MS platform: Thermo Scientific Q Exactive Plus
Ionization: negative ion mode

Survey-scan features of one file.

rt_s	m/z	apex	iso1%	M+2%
6	91.004	1.3e5	4	-
7	87.009	1.5e5	-	-
8	116.929	3.3e5	-	-
10	88.988	6.6e5	-	-
12	117.019	1.9e5	-	-
12	116.929	3.1e5	-	-
21	117.019	2.0e5	-	-
22	88.988	6.4e5	-	-
23	91.004	1.4e5	-	-
25	117.019	1.9e5	-	-
26	87.009	1.7e5	-	-
28	88.988	6.8e5	-	-
29	112.986	5.2e5	-	-
37	88.988	6.3e5	-	-
37	146.966	3.6e5	-	-
37	209.949	3.5e5	-	-
38	192.959	3.5e5	12	14
38	306.940	2.1e5	27	23
38	304.909	1.5e5	17	-
38	275.906	1.3e5	-	-
39	388.937	1.2e6	26	-
39	402.917	7.7e5	25	26
39	175.969	7.6e5	12	15
39	500.920	7.5e5	-	-
39	244.964	5.0e5	25	26
39	502.918	4.8e5	44	-
39	501.921	4.4e5	-	-
39	516.897	3.6e5	-	-
39	131.985	2.6e5	-	-
39	472.925	2.4e5	-	-
39	276.954	2.4e5	-	-
39	426.884	1.7e5	31	93
39	614.900	1.6e5	-	-
39	91.004	1.6e5	-	-
39	454.206	1.5e5	-	-
39	102.989	1.2e5	-	-
39	203.005	1.2e5	-	-
39	430.879	1.0e5	-	-
39	418.892	9.0e4	-	-
40	312.903	4.5e5	-	-
40	314.900	3.1e5	-	-
40	154.933	3.0e5	-	-
40	198.923	2.3e5	-	-
40	284.908	2.0e5	-	-
40	316.899	2.0e5	-	-
40	156.930	1.6e5	-	-
40	200.920	1.5e5	-	-
40	286.905	1.5e5	-	-
40	146.961	1.4e5	-	-
40	202.919	1.1e5	-	-
40	110.943	9.6e4	-	-
40	858.337	1.0e6	74	-
40	202.120	8.6e5	-	-
40	232.131	5.4e5	-	-
40	452.054	4.2e5	-	-
40	939.368	4.0e5	83	-
40	593.577	3.9e5	41	-
40	259.142	3.0e5	-	-
40	916.364	2.0e5	73	-
40	346.173	1.5e5	-	-
40	319.163	1.1e5	-	-
41	274.141	9.4e5	-	-
41	216.136	8.3e5	-	-
41	631.257	6.4e5	-	-
41	394.184	6.3e5	-	-
41	273.157	5.0e5	-	-
41	211.084	4.0e5	-	-
41	246.146	4.0e5	-	-
41	347.158	3.4e5	-	-
41	374.169	3.0e5	-	-
41	422.190	3.0e5	-	-
41	556.237	2.6e5	-	-
41	230.126	2.3e5	-	-
41	583.248	1.7e5	-	-
41	526.226	1.0e5	-	-
41	330.179	9.5e4	-	-
41	299.136	9.4e4	-	-
42	217.120	8.7e5	-	-
42	225.100	6.2e5	-	-
42	226.966	6.0e5	-	-
42	239.115	3.9e5	-	-
42	316.115	1.4e5	-	-
42	811.276	1.3e5	-	-
43	290.038	7.9e5	-	-
43	459.101	7.7e5	-	-
43	527.088	7.0e5	-	-
43	338.989	6.5e5	-	-
43	129.976	3.0e5	-	-
44	358.025	6.5e5	-	-
44	595.076	4.9e5	-	-
44	339.129	4.2e5	-	-
44	173.105	3.7e5	-	-
44	241.093	3.3e5	-	-
44	407.116	2.8e5	-	-
44	475.104	2.6e5	-	-
44	479.200	2.7e5	-	-
44	242.115	1.6e5	-	-
45	725.237	1.0e6	-	-
45	259.023	7.9e5	-	-
45	284.126	4.1e5	-	-
46	446.152	9.2e5	-	-
46	250.094	9.2e5	-	-
46	333.060	8.7e5	-	-
46	302.102	6.2e5	-	-
46	303.120	5.8e5	-	-
46	583.129	3.2e5	-	-
46	623.205	2.8e5	-	-
46	517.142	2.1e5	-	-
47	513.123	1.2e6	-	-
47	421.065	1.1e6	-	-
47	276.084	1.1e6	-	-
47	303.095	9.6e5	-	-
47	204.005	9.1e5	-	-
47	333.106	8.9e5	-	-
47	205.083	8.6e5	-	-
47	445.120	8.3e5	-	-
47	358.066	8.3e5	-	-
47	127.051	8.2e5	-	-
47	462.103	8.1e5	-	-
47	175.073	7.2e5	-	-
47	176.057	5.6e5	-	-
47	258.039	5.2e5	-	-
47	1087.319	5.2e5	-	-
47	154.015	5.1e5	-	-
47	420.109	1.2e6	-	-
47	699.221	1.1e6	-	-
47	1025.338	9.3e5	-	-
47	152.996	8.9e5	-	-
47	777.230	8.4e5	-	-
47	371.084	7.6e5	-	-
47	181.072	7.2e5	-	-
47	697.205	7.0e5	-	-
47	102.957	7.0e5	-	-
47	280.104	6.5e5	-	-
47	274.105	5.4e5	-	-
47	509.128	5.2e5	-	-
47	354.152	4.8e5	-	-
47	374.132	3.6e5	-	-
47	516.206	3.0e5	-	-
48	535.152	1.2e6	-	-
48	383.120	1.1e6	-	-
48	385.135	9.6e5	-	-
48	416.141	8.1e5	-	-
48	405.091	7.6e5	-	-
48	247.058	7.6e5	-	-
48	231.013	5.5e5	-	-
48	593.158	4.7e5	-	-
48	671.181	4.7e5	-	-
48	548.184	4.3e5	-	-
48	445.074	3.8e5	-	-
49	431.105	1.1e6	-	-
49	351.070	1.1e6	-	-
49	974.359	1.0e6	-	-
49	310.079	1.0e6	-	-
49	713.227	1.0e6	-	-
49	176.002	9.0e5	-	-
49	98.025	8.1e5	-	-
49	480.113	7.6e5	-	-
49	681.210	6.4e5	-	-
49	200.057	6.4e5	-	-
49	344.076	5.0e5	-	-
49	287.053	5.0e5	-	-
49	1035.367	4.7e5	-	-
49	529.189	4.7e5	-	-
49	989.358	3.4e5	-	-
49	664.231	3.4e5	-	-
49	365.121	3.4e5	-	-
49	1151.396	2.8e5	-	-
50	317.065	1.1e6	-	-
50	519.157	9.6e5	-	-
50	400.147	9.0e5	-	-
50	412.146	8.6e5	-	-
50	258.075	8.0e5	-	-
50	477.147	7.2e5	-	-
50	96.046	6.5e5	-	-
50	362.085	6.5e5	-	-
50	311.099	5.2e5	-	-
50	533.137	4.7e5	-	-
50	533.172	4.1e5	-	-
50	286.069	3.7e5	-	-
50	405.127	3.6e5	-	-
50	105.019	1.1e6	-	-
50	202.036	1.0e6	-	-
50	591.179	9.7e5	-	-
50	389.131	9.5e5	-	-
50	531.157	9.3e5	-	-
50	457.120	8.5e5	-	-
50	218.067	8.1e5	-	-
50	174.078	7.4e5	-	-
50	491.128	6.9e5	-	-
50	362.121	6.8e5	-	-
50	304.115	6.4e5	-	-
50	547.152	5.7e5	-	-
50	421.077	5.7e5	-	-
50	300.084	5.6e5	-	-
50	188.020	5.5e5	-	-
50	447.137	5.5e5	-	-
50	632.205	5.4e5	-	-
50	361.073	5.1e5	-	-
50	565.162	5.0e5	-	-
50	489.146	4.7e5	-	-
50	159.030	4.6e5	-	-
50	272.089	4.2e5	-	-
50	343.091	4.0e5	-	-
50	285.084	3.9e5	-	-
50	207.015	3.8e5	-	-
50	635.205	2.9e5	-	-
50	382.136	2.7e5	-	-
50	325.078	2.6e5	-	-
50	647.204	2.6e5	-	-
50	581.150	2.5e5	-	-
51	305.089	1.0e6	-	-
51	257.079	1.0e6	-	-
51	346.126	1.0e6	-	-
51	279.073	9.5e5	-	-
51	231.099	8.9e5	-	-
51	429.126	8.3e5	-	-
51	160.062	7.4e5	-	-
51	444.137	7.2e5	-	-
51	339.094	7.1e5	-	-
51	111.009	7.1e5	-	-
51	603.178	6.7e5	-	-
51	216.052	6.4e5	-	-
51	403.148	6.2e5	-	-
51	204.052	5.9e5	-	-
51	219.051	5.9e5	-	-
51	424.139	5.8e5	-	-
51	433.084	5.8e5	-	-
51	287.078	5.8e5	-	-
51	452.141	5.8e5	-	-
51	332.147	5.7e5	-	-
51	415.147	5.4e5	-	-
51	329.110	5.4e5	-	-
51	470.152	5.3e5	-	-
51	245.078	5.2e5	-	-
51	360.142	5.2e5	-	-
51	260.024	5.2e5	-	-
51	259.130	4.9e5	-	-
51	233.067	4.7e5	-	-
51	351.095	4.6e5	-	-
51	182.046	4.6e5	-	-
51	420.163	4.5e5	-	-
51	145.014	4.3e5	-	-
51	359.158	4.3e5	-	-
51	485.152	4.2e5	-	-
51	723.221	4.0e5	-	-
51	246.063	3.7e5	-	-
51	273.073	3.7e5	-	-
51	373.173	3.7e5	-	-
51	651.199	3.1e5	-	-
51	753.253	3.0e5	-	-
51	116.035	2.7e5	-	-
51	346.162	2.3e5	-	-
51	272.078	2.3e5	-	-
51	374.157	1.9e5	-	-
52	205.072	7.7e5	-	-
52	237.008	5.9e5	-	-
52	222.041	3.2e5	-	-
53	89.021	6.3e5	-	-
53	295.094	5.1e5	-	-
53	89.020	1.8e5	-	-
54	445.157	1.2e6	-	-
54	413.131	9.6e5	-	-
54	217.012	8.5e5	-	-
54	187.002	8.0e5	-	-
54	249.098	7.5e5	-	-
54	146.983	6.8e5	-	-
54	755.270	6.6e5	35	-
54	208.984	5.2e5	-	-
54	283.104	4.6e5	-	-
54	87.045	2.9e5	-	-
54	172.986	2.8e5	-	-
54	148.980	2.5e5	-	-
54	147.067	1.7e5	-	-
54	274.141	1.2e5	-	-
54	89.027	1.0e6	-	-
54	263.071	7.4e5	-	-
54	233.031	7.1e5	-	-
54	130.051	6.1e5	-	-
54	89.028	5.3e5	-	-
54	179.002	4.4e5	-	-
54	88.997	3.7e5	-	-
54	593.131	3.3e5	-	-
54	112.988	2.8e5	-	-
54	316.152	2.8e5	-	-
54	125.025	2.7e5	-	-
54	254.067	2.6e5	-	-
54	333.095	2.4e5	-	-
54	89.029	2.0e5	-	-
54	399.047	1.7e5	-	-
54	353.110	1.3e5	-	-
54	115.040	1.1e5	-	-
55	117.015	7.0e5	-	-
55	472.567	6.9e5	30	-
55	142.051	5.4e5	-	-
55	338.110	5.2e5	-	-
55	245.007	4.9e5	-	-
55	174.978	4.9e5	-	-
55	130.088	4.5e5	-	-
55	406.184	3.8e5	-	-
55	315.034	3.0e5	-	-
55	439.073	2.8e5	-	-
55	245.061	2.5e5	-	-
55	257.067	2.3e5	-	-
55	247.046	2.3e5	-	-
55	227.057	2.2e5	-	-
55	269.068	2.0e5	-	-
55	286.055	1.9e5	-	-
55	215.140	1.8e5	-	-
55	294.984	1.6e5	-	-
55	186.077	1.5e5	-	-
55	100.041	1.4e5	-	-
55	402.066	1.4e5	-	-
55	643.171	1.2e5	-	-
55	114.056	1.0e5	-	-
56	307.068	1.2e6	9	-
56	783.265	8.0e5	31	-
56	236.979	6.6e5	-	-
56	273.023	2.4e5	-	-
56	945.332	2.4e5	50	-
56	268.044	2.2e5	-	-
56	176.975	1.5e5	-	-
56	454.195	1.5e5	-	-
56	211.072	1.5e5	-	-
56	361.090	1.3e5	-	-
57	214.997	7.0e5	-	-
57	218.997	4.7e5	-	-
57	253.120	3.4e5	-	-
57	190.018	3.1e5	-	-
57	97.440	3.0e5	-	-
57	226.036	2.9e5	-	-
57	279.010	2.7e5	-	-
57	287.089	2.4e5	-	-
57	500.163	2.2e5	-	-
57	577.136	2.0e5	-	-
57	397.037	1.9e5	-	-
57	663.199	1.4e5	-	-
57	385.173	1.1e5	-	-
57	185.007	5.6e5	-	-
57	183.030	2.7e5	-	-
57	241.083	1.4e5	-	-
57	413.011	1.4e5	-	-
57	262.040	1.4e5	-	-
57	139.002	1.3e5	-	-
57	423.094	1.2e5	-	-
57	306.077	1.1e5	-	-
57	472.158	1.1e5	-	-
57	408.076	1.0e5	-	-
57	188.093	9.2e4	-	-
57	202.998	9.2e4	-	-
57	211.001	9.0e4	-	-
58	169.015	4.3e5	-	-
58	288.966	1.1e5	-	-
58	447.174	9.8e4	-	-
58	201.125	9.7e4	-	-
59	139.040	1.3e5	-	-
60	225.088	5.6e5	12	-
60	277.087	2.4e5	-	-
60	218.013	1.0e5	-	-
61	201.997	3.0e5	-	-
61	103.040	2.1e5	-	-
61	593.577	1.7e5	42	-
61	207.088	1.0e5	-	-
62	164.072	5.3e5	11	-
62	216.944	1.0e5	-	-
64	164.957	9.1e4	-	-
66	112.986	8.2e5	3	-
67	146.966	1.9e5	-	-
69	198.937	3.4e5	3	8
69	112.986	5.5e5	-	-
72	88.988	8.1e5	-	-
72	190.929	2.0e5	-	-
72	207.932	1.9e5	-	-
72	146.939	1.2e5	-	-
72	88.988	1.2e6	-	-
72	231.932	1.4e5	-	-
74	115.004	2.9e5	4	-
75	175.061	9.6e5	-	-
75	260.089	2.1e5	-	-
75	228.063	1.1e5	-	-
75	386.094	1.0e5	-	-
76	665.215	8.2e5	27	-
76	369.104	7.1e5	12	-
76	503.162	7.0e5	12	-
76	873.325	6.9e5	35	11
76	149.046	6.8e5	-	-
76	917.353	6.4e5	-	-
76	207.051	6.3e5	-	-
76	203.068	6.2e5	-	-
76	155.010	5.4e5	-	-
76	111.009	4.9e5	-	-
76	295.067	4.8e5	-	-
76	827.292	4.3e5	35	-
76	376.100	4.3e5	-	-
76	635.204	4.2e5	-	-
76	431.141	3.9e5	-	-
76	341.109	3.8e5	-	-
76	318.095	3.4e5	-	-
76	185.057	3.3e5	-	-
76	299.100	3.2e5	-	-
